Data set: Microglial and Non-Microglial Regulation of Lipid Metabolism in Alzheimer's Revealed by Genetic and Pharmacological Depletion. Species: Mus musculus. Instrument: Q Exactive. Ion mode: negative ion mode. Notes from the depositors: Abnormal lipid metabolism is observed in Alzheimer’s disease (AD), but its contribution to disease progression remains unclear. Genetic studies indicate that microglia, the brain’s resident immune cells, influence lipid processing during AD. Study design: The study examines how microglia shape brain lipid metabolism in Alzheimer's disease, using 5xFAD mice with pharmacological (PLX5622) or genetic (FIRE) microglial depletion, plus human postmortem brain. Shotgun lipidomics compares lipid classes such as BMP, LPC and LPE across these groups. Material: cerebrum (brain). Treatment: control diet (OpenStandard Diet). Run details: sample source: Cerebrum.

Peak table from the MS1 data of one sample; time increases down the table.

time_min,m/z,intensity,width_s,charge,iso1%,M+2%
3.39,726.437,1.9e4,5,-,-,-
3.39,776.940,1.9e4,2,-,-,-
3.39,826.431,1.8e4,3,-,-,-
3.39,974.919,1.7e4,2,-,-,-
3.39,990.920,1.7e4,2,-,-,-
3.39,909.423,1.7e4,2,-,-,-
3.39,876.427,1.7e4,2,-,-,-
3.39,650.941,1.5e4,3,-,-,-
3.39,735.476,1.5e4,2,-,-,-
3.39,910.935,1.4e4,3,-,-,-
3.39,579.276,1.4e4,5,-,-,-
3.39,866.501,1.4e4,2,-,-,-
3.39,812.538,1.3e4,7,-,-,-
3.39,719.397,1.3e4,2,-,-,-
3.39,747.977,1.1e4,3,-,-,-
3.39,645.952,1.1e4,2,-,-,-
3.39,992.417,1.1e4,2,-,-,-
3.39,692.444,1.1e4,6,-,-,-
3.39,982.840,1.0e4,16,-,-,-
3.39,828.513,9.0e3,8,-,-,-
3.39,993.924,8.6e3,4,-,-,-
3.39,600.943,8.5e3,2,-,-,-
3.39,562.585,8.1e3,7,-,-,-
3.39,779.576,8.1e3,4,-,-,-
3.39,628.908,7.8e3,4,-,-,-
3.39,823.528,7.3e3,4,-,-,-
3.39,784.484,7.2e3,3,-,-,-
3.39,558.334,7.0e3,12,-,-,-
3.39,567.460,7.0e3,3,-,-,-
3.39,593.285,6.6e3,4,-,-,-
3.39,825.433,6.3e3,7,-,-,-
3.39,671.467,6.0e3,5,-,-,-
3.39,582.281,5.9e3,5,-,-,-
3.39,603.423,5.8e3,3,-,-,-
3.39,835.623,5.7e3,6,-,-,-
3.40,841.931,2.2e4,3,-,-,-
3.40,727.507,9.6e3,4,-,-,-
3.40,970.839,7.4e3,7,-,-,-
3.40,551.953,6.9e3,5,-,-,-
3.40,862.651,6.5e3,3,-,-,-
3.40,847.529,5.6e3,4,-,-,-
3.44,759.433,8.5e3,4,-,-,-
3.46,974.827,1.8e4,4,-,-,-
3.46,850.548,1.4e4,4,-,-,-
3.46,750.933,1.4e4,8,-,-,-
3.46,812.540,1.2e4,5,-,-,-
3.46,573.289,9.4e3,7,-,-,-
3.46,892.425,8.7e3,9,-,-,-
3.46,834.562,8.5e3,6,-,-,-
3.46,925.426,7.8e3,5,-,-,-
3.46,737.590,6.8e3,4,-,-,-
3.46,771.529,6.5e3,7,-,-,-
3.46,845.643,6.1e3,5,-,-,-
3.46,726.883,6.1e3,3,-,-,-
3.47,841.932,2.1e4,4,-,-,-
3.47,634.946,1.6e4,2,-,-,-
3.47,792.542,1.2e4,7,-,-,-
3.47,685.487,1.1e4,7,-,-,-
3.47,778.572,1.1e4,7,-,-,-
3.48,815.561,6.9e3,6,-,-,-
3.48,691.525,4.4e3,4,-,-,-
3.51,772.525,2.1e4,5,-,-,-
3.51,722.511,2.0e4,7,-,-,-
3.51,744.552,1.9e4,6,-,-,-
3.51,812.539,1.9e4,2,-,-,-
3.51,976.780,1.9e4,5,-,-,-
3.51,750.497,1.9e4,5,-,-,-
3.51,722.450,1.9e4,9,1,36,-
3.51,660.551,1.8e4,7,-,-,-
3.51,806.543,1.8e4,4,-,-,-
3.51,683.470,1.7e4,8,-,-,-
3.51,830.531,1.6e4,9,-,-,-
3.51,700.525,1.6e4,6,-,-,-
3.51,661.543,1.5e4,6,-,-,-
3.51,758.530,1.5e4,7,-,-,-
3.51,834.619,1.5e4,4,-,-,-
3.51,886.604,1.4e4,4,-,-,-
3.51,814.558,1.4e4,6,-,-,-
3.51,640.946,1.4e4,8,-,-,-
3.51,727.545,1.3e4,4,-,-,-
3.51,761.992,1.3e4,5,-,-,-
3.51,879.604,1.3e4,4,-,-,-
3.51,679.357,1.3e4,7,-,-,-
3.51,818.527,1.2e4,5,-,-,-
3.51,716.520,1.2e4,8,-,-,-
3.51,820.560,1.1e4,5,-,-,-
3.51,862.650,1.1e4,6,-,-,-
3.51,844.640,1.1e4,8,-,-,-
3.51,602.325,1.1e4,4,-,-,-
3.51,726.498,1.1e4,6,-,-,-
3.51,868.560,1.0e4,3,-,-,-
3.51,777.561,1.0e4,5,-,-,-
3.51,826.553,9.7e3,4,-,-,-
3.51,739.507,9.7e3,12,-,-,-
3.51,905.619,9.7e3,4,-,-,-
3.51,802.513,9.4e3,7,-,-,-
3.51,768.543,9.4e3,4,-,-,-
3.51,561.377,9.2e3,6,-,-,-
3.51,658.442,9.1e3,5,-,-,-
3.51,590.675,8.9e3,6,-,-,-
